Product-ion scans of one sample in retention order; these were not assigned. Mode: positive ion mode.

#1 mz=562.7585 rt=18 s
[506.7952,1754] / [488.7865,2649] / [470.7841,2019] / [448.8008,2462] / [430.7981,2190] / [426.8282,9707] / [424.7867,2155] / [408.8191,6616] / [406.7854,3101] / [404.8455,3301] / [390.8101,6421] / [386.8386,4065] / [368.8307,2649] / [362.8413,1862] / [322.8405,2605] / [306.8705,10000] / [304.8347,2462] / [288.8630,6865] / [284.8900,5376] / [266.8802,3901] / [180.9038,1969] / [164.9303,8618]

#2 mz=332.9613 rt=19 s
[286.9041,1027] / [270.9298,540] / [270.8970,629] / [269.8951,564] / [268.8920,10000] / [266.8991,807] / [260.8751,546] / [255.9583,451] / [254.9517,5889] / [252.9902,540] / [250.8803,2737] / [236.9415,1907] / [234.9858,629] / [218.9314,1348] / [195.0045,623] / [188.9250,1283] / [172.9543,629] / [164.9321,1289] / [154.9436,552] / [142.9477,6948] / [124.9378,623]

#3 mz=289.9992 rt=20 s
[268.8924,1365] / [250.8831,598] / [188.9261,486] / [160.0616,5029] / [132.0664,10000] / [114.0559,1980] / [102.0546,716] / [88.0393,822] / [86.0603,1276]

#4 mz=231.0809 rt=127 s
[231.0805,10000] / [190.9611,679] / [188.9233,1166] / [184.9277,1146] / [173.0728,672] / [170.9120,542] / [154.9378,576] / [136.9294,967] / [118.9193,549] / [116.9631,515]

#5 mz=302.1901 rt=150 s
[302.1913,2600] / [166.9759,419] / [164.9833,419] / [128.1055,1008] / [123.1147,3643] / [103.0919,527] / [102.0891,10000] / [84.0810,582] / [81.0682,1276]

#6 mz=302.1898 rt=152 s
[302.1914,2546] / [184.1687,458] / [164.9808,497] / [128.1048,977] / [123.1142,4021] / [102.0894,10000] / [95.0835,410] / [84.0786,681] / [81.0681,1161]

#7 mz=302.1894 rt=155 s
[302.1890,1818] / [128.1038,1080] / [124.1175,594] / [123.1145,4038] / [103.0911,582] / [102.0888,10000] / [84.0787,775] / [81.0677,1113]

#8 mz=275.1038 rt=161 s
[275.1028,10000] / [273.1643,511] / [259.1083,2258] / [232.0795,494] / [231.0795,1691] / [213.9093,431] / [190.9563,500] / [175.1129,1328] / [173.1255,931] / [169.9285,431] / [159.0750,539] / [158.0901,2219] / [130.0992,431] / [129.0985,5625] / [128.1042,528] / [116.0682,845] / [113.0683,437] / [84.0792,3372]

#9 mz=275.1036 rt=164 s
[275.1038,10000] / [259.1099,352] / [217.1002,1165] / [213.9189,310] / [175.1146,387] / [158.0885,335] / [154.9367,231] / [130.1011,191] / [129.0983,1278] / [113.0682,407] / [84.0779,991]

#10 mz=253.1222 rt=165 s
[239.1402,850] / [213.9150,501] / [203.9348,507] / [186.9308,507] / [177.1078,1058] / [169.9276,734] / [151.0987,489] / [133.0831,2800] / [131.0676,959] / [115.9559,489] / [103.0361,10000] / [89.0575,9614] / [87.0401,1754]

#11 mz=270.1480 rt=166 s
[207.1172,735] / [147.0614,415] / [133.0824,2089] / [131.0666,1198] / [121.0840,409] / [104.0391,412] / [103.0711,488] / [103.0362,10000] / [89.0571,4167] / [87.0419,2104]

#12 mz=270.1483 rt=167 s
[147.0606,527] / [133.0816,2305] / [131.0659,952] / [121.0830,598] / [103.0727,549] / [103.0362,10000] / [89.0578,3625] / [87.0403,1514]

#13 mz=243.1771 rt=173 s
[128.1021,949] / [123.1130,3306] / [103.0915,459] / [102.0882,10000] / [84.0777,1564] / [81.0676,1940]

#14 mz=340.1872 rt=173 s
[323.1608,2585] / [217.1035,1087] / [199.0915,416] / [174.0802,804] / [173.0770,10000] / [155.0666,2114] / [133.0832,1742] / [129.0514,5264] / [113.0558,473] / [111.0406,2089] / [100.0448,465] / [99.0413,7383] / [89.0568,2563] / [87.0413,1830] / [85.0255,592] / [83.0460,790] / [69.0327,754]

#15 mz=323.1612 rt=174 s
[321.1402,2786] / [305.1383,724] / [304.1358,1963] / [303.1328,10000] / [247.1135,1057] / [246.9725,861] / [228.9764,509] / [217.1005,594] / [173.0774,1794] / [155.0658,1129] / [133.0814,568] / [131.0670,1011] / [129.0517,2837] / [112.0456,639] / [111.0412,3901] / [99.0406,6851] / [89.0569,894] / [87.0420,2981] / [83.0465,2512] / [69.0322,672]

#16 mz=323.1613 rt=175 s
[323.1603,797] / [321.1375,1636] / [304.1420,803] / [303.1321,5054] / [246.9745,533] / [228.9681,564] / [190.9596,656] / [173.0749,901] / [155.0687,1581] / [151.0888,570] / [133.0814,1066] / [131.0638,527] / [129.0513,2230] / [125.0569,1477] / [113.0576,521] / [111.0403,4448] / [99.0417,5288] / [89.0561,3113] / [87.0412,10000] / [85.0259,1066] / [83.0473,3149] / [69.0294,1777]

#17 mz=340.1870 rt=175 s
[323.1617,7773] / [261.1273,1025] / [235.1093,828] / [199.0905,1379] / [173.0761,5225] / [155.0658,4980] / [133.0835,3672] / [131.0666,2063] / [130.0519,828] / [129.0508,4744] / [125.0569,1997] / [117.0511,1373] / [111.0415,7144] / [103.0364,1453] / [100.0444,854] / [99.0407,10000] / [89.0582,5547] / [87.0415,9165] / [85.0246,1472] / [83.0473,2976] / [81.0326,1202] / [69.0319,2878]

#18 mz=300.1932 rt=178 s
[283.1670,1059] / [239.1434,540] / [177.1076,1550] / [134.0862,407] / [133.0822,6421] / [89.0570,10000]

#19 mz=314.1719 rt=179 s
[177.1070,1141] / [175.0925,1300] / [165.1088,429] / [163.0921,647] / [147.0604,593] / [133.0820,2788] / [131.0667,1698] / [103.0724,461] / [103.0358,10000] / [89.0569,3552] / [87.0414,2212]

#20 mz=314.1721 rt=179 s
[177.1068,814] / [175.0923,1116] / [163.0928,408] / [147.0621,542] / [133.0820,2230] / [131.0665,1422] / [103.0720,690] / [103.0358,10000] / [89.0568,3750] / [87.0416,2297]

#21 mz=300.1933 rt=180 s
[283.1675,900] / [195.1174,499] / [177.1090,1705] / [133.0824,6123] / [107.0670,528] / [103.0353,515] / [90.0614,408] / [89.0569,10000] / [87.0398,795]

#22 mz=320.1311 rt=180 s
[320.1306,5784] / [262.1281,1066] / [261.1237,10000]

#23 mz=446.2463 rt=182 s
[429.2184,2771] / [284.1718,988] / [283.1664,4656] / [239.1442,2214] / [235.1111,952] / [199.0928,1098] / [195.1158,1711] / [191.0849,1190] / [177.1074,2937] / [173.0774,1317] / [155.0663,1565] / [153.0545,924] / [151.0908,1510] / [147.0605,1912] / [133.0816,10000] / [129.0513,6846] / [117.0509,714] / [111.0409,2854] / [103.0371,942] / [89.0567,4219] / [87.0415,1565]

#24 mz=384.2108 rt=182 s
[368.1888,512] / [367.1866,2913] / [323.1602,550] / [261.1268,776] / [217.1003,3069] / [177.1076,1133] / [174.0782,619] / [173.0758,10000] / [155.0664,4448] / [143.0663,795] / [133.0820,4207] / [129.0507,5249] / [117.0509,526] / [113.0564,826] / [111.0407,3149] / [100.0453,491] / [99.0411,8618] / [89.0567,5063] / [87.0408,2432] / [85.0273,512] / [83.0471,1259] / [69.0316,669]

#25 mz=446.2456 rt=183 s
[431.1748,1080] / [429.2163,1600] / [411.2105,983] / [284.1680,1058] / [283.1661,5732] / [239.1432,1687] / [195.1153,1000] / [177.1084,3831] / [155.0635,1183] / [151.0912,1121] / [147.0590,972] / [133.0824,10000] / [131.0667,909] / [129.0506,6191] / [113.0569,789] / [111.0404,4026] / [99.0404,1521] / [89.0569,5117] / [87.0399,1161] / [85.0264,1235] / [83.0463,1378] / [69.0320,1063]

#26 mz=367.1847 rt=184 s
[367.1859,1071] / [365.1672,646] / [347.1578,1257] / [243.1163,839] / [173.0758,1302] / [155.0647,3298] / [151.0922,1283] / [137.0539,775] / [133.0820,4099] / [131.0662,2332] / [129.0507,2245] / [125.0554,2781] / [113.0553,608] / [111.0403,5928] / [103.0353,595] / [99.0407,7236] / [89.0565,6069] / [87.0411,10000] / [85.0265,1296] / [83.0469,3049] / [81.0316,710] / [69.0318,1816]

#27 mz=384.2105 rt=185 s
[368.1894,1202] / [367.1848,7769] / [323.1631,1175] / [261.1263,1294] / [217.1002,1205] / [199.0917,1162] / [195.1174,1146] / [175.0917,1831] / [173.0762,3750] / [155.0656,5898] / [151.0921,1029] / [133.0820,6904] / [131.0662,2194] / [129.0507,4243] / [125.0560,2253] / [111.0405,7549] / [99.0410,6274] / [89.0567,7773] / [87.0412,10000] / [85.0266,1146] / [83.0462,2460] / [69.0313,2168]

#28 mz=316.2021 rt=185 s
[316.2032,1061] / [128.1035,940] / [123.1139,3188] / [115.0354,937] / [102.0880,10000] / [84.0781,870] / [81.0672,867]

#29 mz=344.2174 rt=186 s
[327.1916,1639] / [283.1658,462] / [177.1072,2844] / [133.0820,9634] / [90.0603,405] / [89.0567,10000]

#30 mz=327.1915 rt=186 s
[177.1079,1288] / [133.0816,5435] / [89.0572,10000]

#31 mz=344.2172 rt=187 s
[327.1907,959] / [177.1068,2015] / [133.0819,7251] / [90.0604,422] / [89.0569,10000]

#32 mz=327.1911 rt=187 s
[177.1062,1208] / [133.0816,4602] / [89.0567,10000]

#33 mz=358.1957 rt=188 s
[177.1064,829] / [175.0914,1013] / [147.0614,820] / [133.0819,3662] / [131.0662,1211] / [103.0723,428] / [103.0358,10000] / [89.0567,3774] / [87.0415,2032]

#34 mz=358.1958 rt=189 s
[177.1068,771] / [175.0916,770] / [147.0605,527] / [133.0817,3486] / [131.0660,986] / [103.0356,10000] / [89.0567,3809] / [87.0411,1995]

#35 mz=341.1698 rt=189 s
[327.1912,567] / [177.1072,996] / [175.0914,724] / [133.0827,6475] / [107.0673,488] / [103.0360,6338] / [89.0568,10000] / [87.0418,1278]

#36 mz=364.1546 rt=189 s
[364.1542,5736] / [306.1505,1593] / [305.1479,10000] / [111.0409,491]

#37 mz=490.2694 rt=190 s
[473.2452,2722] / [327.1898,2537] / [283.1672,1499] / [239.1432,1826] / [227.0797,733] / [221.1309,862] / [195.1155,1672] / [177.1079,3367] / [175.0898,802] / [173.0769,940] / [155.0667,1008] / [151.0923,968] / [147.0602,741] / [133.0822,10000] / [129.0501,4731] / [127.0340,1102] / [111.0401,3779] / [99.0398,1211] / [89.0569,5723] / [87.0401,916] / [85.0259,1029] / [69.0305,762]

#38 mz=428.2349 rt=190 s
[411.2079,2842] / [287.1405,409] / [261.1214,565] / [217.0998,3450] / [177.1064,1764] / [174.0793,941] / [173.0754,10000] / [155.0656,2693] / [143.0674,488] / [133.0821,4685] / [131.0662,485] / [129.0508,4260] / [117.0510,572] / [113.0562,803] / [111.0399,2654] / [99.0407,5127] / [89.0570,3433] / [87.0415,1039] / [83.0469,781] / [69.0306,452]

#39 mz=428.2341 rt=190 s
[411.2083,3503] / [261.1257,1665] / [217.1002,4883] / [177.1068,2429] / [174.0784,900] / [173.0755,10000] / [155.0655,6113] / [143.0662,1142] / [133.0818,7119] / [131.0671,818] / [129.0500,5889] / [125.0548,908] / [117.0504,852] / [113.0558,1407] / [111.0403,4238] / [101.0566,905] / [100.0443,790] / [99.0407,9146] / [89.0565,5747] / [87.0406,2627] / [83.0469,1333] / [69.0311,1041]

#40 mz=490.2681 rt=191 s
[473.2369,507] / [327.1879,975] / [246.0898,502] / [245.0868,4504] / [239.1411,688] / [229.0718,454] / [228.0826,776] / [227.0777,10000] / [195.1185,465] / [177.1073,1230] / [175.0922,519] / [173.0745,709] / [155.0644,469] / [134.0835,452] / [133.0815,3606] / [131.0646,432] / [130.0540,419] / [129.0501,2247] / [111.0399,1157] / [99.0407,596] / [89.0562,2357] / [87.0409,938]

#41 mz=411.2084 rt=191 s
[411.2099,1813] / [409.1890,2159] / [391.1821,2715] / [261.1265,1497] / [217.1010,1000] / [199.0909,1070] / [177.1074,1146] / [175.0895,1205] / [173.0760,2051] / [156.0704,934] / [155.0650,6465] / [151.0927,1241] / [137.0552,1855] / [133.0816,6406] / [131.0662,2585] / [129.0506,2910] / [125.0551,2496] / [111.0403,7109] / [99.0408,10000] / [89.0568,7314] / [87.0411,6729] / [83.0460,2157]

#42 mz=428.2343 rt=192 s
[412.2123,1750] / [411.2079,8774] / [261.1248,3333] / [243.1145,1332] / [199.0900,2028] / [195.1166,1388] / [177.1065,2156] / [175.0912,1765] / [173.0752,2673] / [155.0654,7617] / [151.0918,1543] / [137.0554,1599] / [133.0815,8740] / [131.0660,3140] / [129.0503,3193] / [125.0553,2651] / [111.0403,9106] / [99.0407,7256] / [89.0566,10000] / [87.0410,8286] / [83.0464,2505] / [69.0311,1667]

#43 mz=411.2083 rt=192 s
[411.2093,1786] / [305.1493,824] / [261.1248,878] / [243.1150,1261] / [199.0913,939] / [175.0916,2043] / [173.0746,1539] / [155.0651,5288] / [151.0923,1993] / [137.0553,1313] / [134.0844,931] / [133.0815,6597] / [131.0662,2373] / [129.0503,3059] / [125.0556,2642] / [112.0434,825] / [111.0400,7178] / [99.0407,7173] / [89.0564,10000] / [87.0411,9038] / [83.0464,3276] / [69.0311,1659]

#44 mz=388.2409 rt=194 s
[371.2153,1508] / [327.1906,443] / [177.1066,3252] / [134.0851,550] / [133.0815,9463] / [90.0601,481] / [89.0566,10000]

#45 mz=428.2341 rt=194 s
[412.2119,1249] / [411.2099,7041] / [367.1845,1237] / [305.1512,1362] / [261.1259,2751] / [243.1151,1411] / [199.0904,1377] / [177.1065,1945] / [175.0916,2266] / [173.0751,2524] / [155.0648,7041] / [151.0914,2172] / [133.0810,7588] / [131.0666,3079] / [129.0503,3386] / [125.0554,2778] / [111.0407,8872] / [99.0408,5288] / [89.0566,10000] / [87.0411,7534] / [83.0462,2644] / [69.0316,2292]

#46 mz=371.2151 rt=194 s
[177.1064,1586] / [133.0818,6313] / [89.0565,10000] / [87.0416,536]

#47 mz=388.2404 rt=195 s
[371.2145,910] / [177.1068,2366] / [134.0846,517] / [133.0815,7944] / [90.0601,429] / [89.0565,10000] / [87.0412,465]

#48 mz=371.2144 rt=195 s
[177.1061,1133] / [133.0816,5762] / [89.0564,10000]

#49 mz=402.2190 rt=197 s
[385.1937,429] / [349.1701,538] / [177.1072,1293] / [175.0919,757] / [147.0601,918] / [133.0815,4192] / [131.0658,1142] / [104.0389,548] / [103.0715,430] / [103.0351,10000] / [89.0561,4446] / [87.0411,2129]

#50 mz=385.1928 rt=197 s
[371.2162,1057] / [177.1070,3276] / [133.0814,8726] / [131.0656,554] / [103.0349,3711] / [89.0564,10000] / [87.0409,1102]

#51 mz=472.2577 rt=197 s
[456.2319,887] / [455.2318,4307] / [261.1246,2886] / [218.1032,866] / [217.1003,7031] / [177.1060,3250] / [173.0753,8047] / [155.0654,7910] / [151.0918,842] / [143.0659,1404] / [134.0856,946] / [133.0817,10000] / [131.0654,1169] / [129.0501,5083] / [125.0567,822] / [117.0505,1011] / [113.0552,1237] / [111.0398,4739] / [99.0409,6104] / [89.0567,5796] / [87.0409,2458] / [83.0465,991]

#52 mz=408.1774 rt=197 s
[408.1775,5864] / [350.1758,1748] / [349.1696,10000] / [111.0399,1288] / [89.0571,447] / [87.0419,1007] / [83.0457,778]

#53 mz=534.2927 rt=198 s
[519.2286,1583] / [518.2617,1305] / [517.2659,1536] / [493.1778,2013] / [371.2161,1750] / [283.1657,2045] / [243.1176,1591] / [239.1366,1671] / [215.0870,1289] / [195.1162,1567] / [177.1068,6064] / [173.0733,1591] / [155.0656,3723] / [153.0504,2101] / [133.0810,10000] / [131.0632,1997] / [129.0514,2920] / [127.0344,2092] / [111.0395,5273] / [99.0401,1886] / [89.0563,9771] / [87.0395,2203]

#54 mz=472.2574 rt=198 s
[456.2343,1868] / [455.2317,7520] / [305.1486,1875] / [261.1245,3826] / [243.1147,1214] / [217.0997,1660] / [199.0896,1694] / [177.1061,2583] / [175.0903,1267] / [173.0751,1958] / [155.0652,7344] / [151.0913,1097] / [137.0549,1321] / [133.0813,10000] / [131.0656,1805] / [129.0503,2515] / [125.0555,2323] / [111.0399,5474] / [99.0405,5366] / [89.0564,8359] / [87.0407,4402] / [83.0462,1223]

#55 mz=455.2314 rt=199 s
[455.2303,2106] / [305.1475,1061] / [261.1248,2207] / [243.1142,1315] / [199.0893,1426] / [177.1062,2150] / [175.0912,1812] / [173.0752,1797] / [155.0654,7114] / [151.0916,1545] / [137.0543,1707] / [134.0850,1025] / [133.0815,9409] / [131.0659,2151] / [129.0505,2278] / [125.0554,3132] / [111.0401,6587] / [99.0404,6445] / [89.0565,10000] / [87.0406,6611] / [83.0462,1996] / [69.0314,1268]

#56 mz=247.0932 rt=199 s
[247.0934,1891] / [233.0609,2727] / [225.0800,4004] / [207.0468,9551] / [203.0676,2937] / [190.0602,2057] / [189.0383,3728] / [181.0552,1642] / [181.0316,6812] / [166.0506,2021] / [163.0219,10000] / [153.0438,1813] / [152.0546,1444] / [148.0516,2153] / [145.0127,4724] / [139.0468,5981] / [137.0073,2771] / [126.0390,5532] / [118.9970,3669] / [117.0341,1453] / [113.0325,2861] / [100.9870,3516]

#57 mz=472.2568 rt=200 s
[456.2347,1598] / [455.2311,6860] / [305.1486,1627] / [287.1385,1187] / [261.1244,1748] / [243.1135,1450] / [199.0894,1423] / [195.1161,1310] / [177.1060,2240] / [175.0907,2140] / [173.0749,1626] / [155.0649,6489] / [151.0911,1825] / [133.0811,10000] / [131.0656,2111] / [129.0499,2075] / [125.0551,2483] / [111.0398,6318] / [99.0403,4751] / [89.0561,9526] / [87.0407,5903] / [83.0458,1686]

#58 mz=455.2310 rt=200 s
[455.2308,1561] / [453.1920,2468] / [287.1400,1005] / [243.1131,1412] / [199.0886,1038] / [195.1154,1130] / [177.1059,1311] / [175.0907,2034] / [173.0748,1340] / [155.0654,6299] / [151.0914,1566] / [137.0546,1232] / [133.0811,8789] / [131.0648,1654] / [129.0502,1488] / [125.0552,2756] / [111.0396,6362] / [99.0401,5537] / [89.0564,10000] / [87.0406,7036] / [83.0453,2048] / [69.0308,1469]

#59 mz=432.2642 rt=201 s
[415.2382,1324] / [221.1311,455] / [177.1061,3115] / [134.0849,763] / [133.0814,10000] / [90.0599,509] / [89.0564,9658] / [87.0409,469]

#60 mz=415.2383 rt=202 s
[216.1160,765] / [177.1062,2042] / [134.0849,642] / [133.0812,8608] / [90.0599,546] / [89.0564,10000] / [87.0410,518]

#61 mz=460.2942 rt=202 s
[460.2943,1981] / [439.1879,616] / [416.2442,808] / [415.2380,4141] / [371.2116,802] / [327.1875,712] / [283.1660,748] / [265.1571,527] / [221.1312,796] / [195.0553,527] / [193.0565,736] / [182.0553,503] / [178.1090,629] / [177.1061,6099] / [175.0915,616] / [161.0410,652] / [143.0660,964] / [134.0834,909] / [133.0808,10000] / [103.0340,467] / [99.0429,640] / [89.0560,6914]

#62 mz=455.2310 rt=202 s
[453.1924,10000] / [452.1999,2482] / [394.1984,477] / [133.0805,495] / [89.0565,692]

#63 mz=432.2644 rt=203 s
[415.2387,1274] / [221.1312,441] / [177.1062,3040] / [134.0851,723] / [133.0814,10000] / [90.0597,518] / [89.0563,9902] / [87.0410,561]

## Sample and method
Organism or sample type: Leptospira
Acquired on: maXis
Study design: Leptospira were grown in two media, EMJH and a minimal medium (MM), and extracted at different culture volumes to optimize extraction. Metabolite profiles are compared across media and volumes, with blank injections as controls.
Sample: method: C18 RP-UHPLC, maXis Impact, positive mode; extract: 40 mL culture volume extracted; medium: minimal medium (MM)
Accession: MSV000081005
